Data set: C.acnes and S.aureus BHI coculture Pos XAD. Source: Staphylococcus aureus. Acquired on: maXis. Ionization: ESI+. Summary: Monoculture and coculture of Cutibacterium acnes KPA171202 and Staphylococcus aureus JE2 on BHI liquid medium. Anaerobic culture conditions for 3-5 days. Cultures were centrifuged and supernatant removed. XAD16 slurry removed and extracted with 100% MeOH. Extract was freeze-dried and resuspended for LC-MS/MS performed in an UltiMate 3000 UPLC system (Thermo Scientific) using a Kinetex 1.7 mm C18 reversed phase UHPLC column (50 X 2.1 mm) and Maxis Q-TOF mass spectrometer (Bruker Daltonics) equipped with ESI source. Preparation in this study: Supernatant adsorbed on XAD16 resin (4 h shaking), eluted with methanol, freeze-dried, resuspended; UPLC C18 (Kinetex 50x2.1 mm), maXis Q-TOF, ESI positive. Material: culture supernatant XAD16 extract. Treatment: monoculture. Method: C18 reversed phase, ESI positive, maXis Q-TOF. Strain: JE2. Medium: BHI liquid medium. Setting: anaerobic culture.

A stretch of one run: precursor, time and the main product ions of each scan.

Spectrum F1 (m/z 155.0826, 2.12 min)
mz_array <- c(97.0801, 98.0615, 99.0671, 99.0932, 100.0966, 109.0767, 110.0629, 112.0769, 114.0445, 125.0685, 127.0883, 128.0908, 138.0585, 153.0668, 155.0825)
intensity_array <- c(18, 48, 15, 136, 18, 18, 55, 15, 32, 17, 346, 50, 37, 54, 999)

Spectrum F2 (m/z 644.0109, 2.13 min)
mz_array <- c(127.0882, 155.0827, 157.1044, 171.0796, 175.1174, 187.1042, 203.1036, 227.1087, 231.1239, 244.1263, 270.1153, 284.1251, 373.1729, 457.2043, 486.2169, 487.2178, 488.2212, 644.0093)
intensity_array <- c(189, 216, 173, 303, 242, 235, 253, 172, 238, 584, 176, 158, 475, 264, 961, 622, 288, 999)

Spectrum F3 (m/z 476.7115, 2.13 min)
mz_array <- c(129.1047, 143.1187, 155.0821, 157.1348, 171.0771, 185.1278, 186.1234, 187.1098, 195.1134, 226.1185, 244.0928, 264.0961, 299.1707, 327.1649, 355.1607, 390.1992, 459.2155, 474.2299)
intensity_array <- c(417, 279, 186, 999, 172, 372, 176, 135, 165, 195, 130, 135, 166, 149, 198, 306, 193, 127)

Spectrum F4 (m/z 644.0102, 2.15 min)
mz_array <- c(127.0898, 155.0806, 175.1208, 187.1065, 203.1023, 244.1270, 284.1265, 300.1150, 373.1693, 391.1465, 414.1960, 457.2040, 458.2058, 486.2195, 487.2220, 488.2003, 642.3066, 644.0121)
intensity_array <- c(144, 144, 334, 195, 222, 261, 137, 151, 199, 167, 170, 212, 146, 999, 319, 253, 159, 443)

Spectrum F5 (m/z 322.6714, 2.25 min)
mz_array <- c(110.0738, 116.0721, 120.0833, 129.1032, 141.0678, 143.0824, 143.1191, 158.0936, 159.0787, 171.0785, 173.1292, 174.1318, 175.1191, 187.0718, 227.1065, 231.1232, 300.1183, 304.1620)
intensity_array <- c(123, 81, 90, 85, 72, 179, 461, 147, 121, 190, 999, 112, 400, 75, 64, 73, 63, 70)

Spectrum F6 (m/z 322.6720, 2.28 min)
mz_array <- c(112.0883, 116.0736, 143.0836, 143.1186, 144.1221, 158.0924, 159.0778, 171.0780, 173.1288, 174.1326, 175.1195, 187.0711, 227.1039, 231.1262, 269.1230, 287.1361, 300.1213, 304.1588)
intensity_array <- c(123, 197, 327, 999, 152, 269, 244, 316, 918, 140, 937, 185, 111, 118, 185, 115, 194, 182)

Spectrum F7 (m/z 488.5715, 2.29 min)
mz_array <- c(129.0667, 129.1047, 143.0847, 152.0361, 155.0822, 158.0947, 169.0612, 171.0764, 175.1202, 186.0862, 197.1040, 242.1135, 268.1268, 329.1627, 399.1997, 416.2265, 417.2309, 486.2556)
intensity_array <- c(247, 305, 263, 357, 371, 548, 671, 997, 604, 481, 345, 616, 374, 280, 323, 999, 272, 716)

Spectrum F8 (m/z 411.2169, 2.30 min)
mz_array <- c(110.0736, 129.1031, 136.0774, 155.0834, 157.1339, 171.0770, 187.1078, 197.1669, 219.1354, 226.1174, 228.1354, 244.1270, 262.1424, 294.1526, 311.1802, 340.2095, 368.1992, 409.2053)
intensity_array <- c(108, 307, 143, 119, 105, 111, 999, 116, 110, 117, 95, 112, 155, 110, 143, 128, 261, 146)

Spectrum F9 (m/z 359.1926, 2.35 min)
mz_array <- c(129.1041, 136.0773, 141.1066, 143.1188, 144.1226, 171.0778, 183.1497, 189.0882, 190.0914, 211.1409, 261.1432)
intensity_array <- c(59, 48, 44, 201, 41, 50, 361, 999, 95, 58, 70)

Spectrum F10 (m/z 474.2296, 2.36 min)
mz_array <- c(112.0897, 129.1039, 130.0511, 140.0863, 143.0833, 143.1207, 167.0829, 171.0768, 172.0798, 173.0918, 175.1195, 187.0702, 199.1037, 209.0926, 287.1475, 344.1574, 457.2071, 474.2303)
intensity_array <- c(186, 245, 148, 154, 138, 151, 180, 429, 151, 511, 313, 134, 212, 194, 210, 135, 142, 999)

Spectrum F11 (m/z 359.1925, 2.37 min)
mz_array <- c(110.0730, 129.1045, 143.1183, 183.1491, 189.0874, 190.0905, 211.1099, 211.1447, 261.1424)
intensity_array <- c(44, 58, 210, 435, 999, 66, 45, 71, 58)

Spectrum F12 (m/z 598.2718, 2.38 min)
mz_array <- c(141.0660, 147.0774, 159.0745, 187.0697, 227.1051, 240.1342, 244.1295, 245.0776, 262.1036, 321.1956, 329.1614, 339.2032, 414.1973, 430.2277, 511.2503, 515.2199, 583.2759, 598.2711)
intensity_array <- c(117, 129, 201, 184, 145, 267, 999, 128, 289, 122, 103, 241, 328, 233, 201, 342, 137, 244)

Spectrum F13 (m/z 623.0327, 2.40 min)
mz_array <- c(289.9431, 331.9545, 333.9483, 351.9590, 373.9640, 393.9677, 413.9758, 415.9713, 455.9860, 457.9846, 475.9901, 477.9892, 478.9838, 540.0052, 541.0083, 558.0151, 623.0307)
intensity_array <- c(67, 99, 45, 98, 44, 175, 143, 147, 195, 65, 235, 336, 46, 999, 125, 325, 936)

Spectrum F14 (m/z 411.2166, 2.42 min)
mz_array <- c(127.0895, 143.0820, 155.0834, 171.0759, 187.1084, 188.1109, 228.1337, 233.1331, 244.1308, 245.1326, 283.1895, 294.1549, 311.1837, 323.1813, 340.2073, 357.1752, 368.2010, 380.2390)
intensity_array <- c(96, 52, 183, 74, 999, 146, 104, 56, 112, 51, 46, 61, 192, 75, 87, 86, 251, 64)

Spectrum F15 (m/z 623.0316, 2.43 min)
mz_array <- c(287.9477, 289.9432, 329.9594, 331.9527, 351.9597, 353.9543, 373.9625, 393.9698, 413.9757, 415.9725, 455.9860, 457.9806, 475.9932, 477.9875, 540.0057, 541.0091, 558.0165, 623.0324)
intensity_array <- c(43, 65, 48, 126, 83, 52, 53, 197, 172, 143, 212, 56, 231, 397, 980, 114, 351, 999)

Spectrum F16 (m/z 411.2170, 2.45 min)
mz_array <- c(127.0885, 139.0881, 143.0827, 155.0841, 187.1084, 188.1123, 219.1320, 228.1362, 233.1329, 244.1292, 268.1317, 283.1875, 294.1557, 311.1829, 323.1819, 340.2043, 357.1750, 368.2036)
intensity_array <- c(71, 60, 47, 128, 999, 106, 53, 99, 112, 100, 48, 71, 78, 129, 62, 86, 64, 187)

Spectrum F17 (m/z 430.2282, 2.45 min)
mz_array <- c(110.0737, 127.0885, 129.1038, 130.0511, 143.0826, 143.1182, 147.0767, 155.0825, 171.0773, 172.0809, 187.1070, 217.1199, 225.1607, 242.1873, 256.1666, 260.1597, 284.1596, 430.2318)
intensity_array <- c(68, 72, 59, 230, 431, 102, 421, 51, 999, 107, 62, 59, 50, 65, 45, 146, 192, 118)

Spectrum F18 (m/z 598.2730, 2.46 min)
mz_array <- c(112.0909, 141.0657, 147.0777, 155.0852, 159.0768, 171.0746, 187.0722, 240.1318, 244.1291, 245.1259, 301.1519, 339.2002, 414.2003, 430.2287, 511.2530, 515.2233, 516.2281, 598.2784)
intensity_array <- c(71, 117, 138, 100, 343, 80, 283, 75, 999, 131, 100, 85, 241, 82, 295, 316, 111, 225)

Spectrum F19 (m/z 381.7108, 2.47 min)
mz_array <- c(119.0513, 129.1033, 136.0765, 137.0800, 147.0435, 181.0974, 211.1195, 215.1392, 239.1162, 239.1499, 240.1011, 240.1340, 257.1235, 292.1286, 343.2328, 367.2054)
intensity_array <- c(63, 289, 999, 99, 114, 164, 52, 464, 71, 209, 53, 175, 42, 48, 62, 45)

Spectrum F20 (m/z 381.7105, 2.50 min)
mz_array <- c(119.0515, 129.1031, 136.0768, 137.0794, 146.0939, 147.0443, 181.0970, 211.1200, 215.1388, 239.1129, 239.1503, 240.0988, 240.1339, 292.1263, 343.2333, 351.1641, 367.2096)
intensity_array <- c(88, 259, 999, 68, 47, 109, 200, 48, 391, 84, 197, 61, 242, 44, 51, 44, 41)

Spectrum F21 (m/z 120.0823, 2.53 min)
mz_array <- c(102.0497, 103.0563, 104.0593, 118.0672, 120.0820)
intensity_array <- c(49, 999, 164, 54, 174)

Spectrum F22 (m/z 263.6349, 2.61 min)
mz_array <- c(110.0732, 111.0765, 120.0807, 141.0677, 143.1194, 166.0619, 181.1092, 209.1041, 227.1143, 228.1171, 234.1239, 244.1678, 245.1385, 251.1509)
intensity_array <- c(999, 97, 57, 45, 151, 114, 83, 155, 768, 94, 55, 78, 56, 119)

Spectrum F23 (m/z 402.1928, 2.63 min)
mz_array <- c(129.1029, 130.0517, 148.0625, 169.1347, 173.0932, 181.1358, 183.1503, 197.1310, 217.0862, 230.1493, 235.0921, 240.0203, 240.1338, 258.1446, 332.1425, 355.1585, 356.1447, 373.1703)
intensity_array <- c(457, 773, 999, 392, 776, 323, 393, 390, 635, 315, 577, 280, 297, 409, 419, 458, 364, 961)

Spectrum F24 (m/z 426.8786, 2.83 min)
mz_array <- c(110.0748, 129.0995, 130.0528, 147.0776, 155.0835, 167.0852, 171.0785, 175.1186, 214.1208, 226.1214, 228.1355, 242.1151, 268.1316, 329.1582, 339.1630, 399.1908, 416.2253, 417.2234)
intensity_array <- c(376, 221, 469, 431, 317, 231, 350, 429, 227, 213, 305, 411, 313, 287, 342, 317, 999, 249)

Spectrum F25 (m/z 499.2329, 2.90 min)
mz_array <- c(127.0413, 145.0531, 145.0975, 155.0815, 173.0916, 185.0941, 187.1078, 188.1019, 198.0881, 199.0955, 202.1174, 216.1007, 267.0756, 286.1701, 297.1570, 315.1735, 388.1795, 473.2731)
intensity_array <- c(200, 221, 481, 263, 738, 376, 966, 393, 999, 207, 215, 349, 231, 191, 335, 228, 404, 269)

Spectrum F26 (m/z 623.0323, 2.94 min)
mz_array <- c(197.1296, 259.0921, 289.9430, 331.9530, 351.9610, 373.9618, 393.9699, 395.9672, 413.9786, 415.9707, 455.9865, 457.9841, 475.9935, 477.9896, 540.0054, 541.0107, 558.0164, 623.0316)
intensity_array <- c(51, 71, 51, 108, 73, 45, 215, 44, 121, 141, 183, 76, 216, 358, 999, 110, 327, 996)

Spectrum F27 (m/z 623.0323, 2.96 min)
mz_array <- c(197.1275, 259.0898, 289.9433, 291.9381, 331.9547, 351.9594, 393.9698, 395.9640, 413.9763, 415.9721, 455.9871, 457.9817, 475.9923, 477.9880, 540.0037, 541.0074, 558.0158, 623.0320)
intensity_array <- c(42, 54, 69, 46, 91, 60, 211, 48, 155, 120, 176, 69, 229, 382, 995, 117, 279, 999)

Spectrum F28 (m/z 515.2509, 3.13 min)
mz_array <- c(110.0726, 127.0877, 129.1040, 147.0764, 155.0831, 169.0959, 171.0781, 186.1248, 205.0825, 211.1467, 231.1239, 244.1291, 244.1651, 266.1237, 270.1940, 302.1339, 303.1328, 313.1469)
intensity_array <- c(277, 305, 201, 81, 371, 99, 195, 467, 202, 96, 282, 201, 113, 79, 168, 999, 138, 91)

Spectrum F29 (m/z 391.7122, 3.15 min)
mz_array <- c(129.1043, 164.1106, 196.0964, 201.1222, 203.1025, 211.1551, 212.1253, 230.1394, 231.1713, 244.1669, 309.1812, 310.1848, 313.1974, 339.1878, 355.1852, 356.1945, 357.2030, 375.2150)
intensity_array <- c(161, 137, 148, 174, 384, 137, 161, 654, 247, 263, 999, 191, 569, 240, 431, 131, 613, 137)

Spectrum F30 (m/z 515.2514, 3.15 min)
mz_array <- c(110.0738, 127.0884, 129.1026, 130.0517, 147.0767, 155.0809, 169.0981, 171.0782, 186.1231, 205.0806, 226.1570, 231.1244, 244.1295, 244.1689, 270.1932, 302.1336, 303.1409, 313.1496)
intensity_array <- c(527, 369, 251, 136, 171, 360, 143, 183, 327, 205, 114, 410, 390, 168, 136, 999, 115, 156)
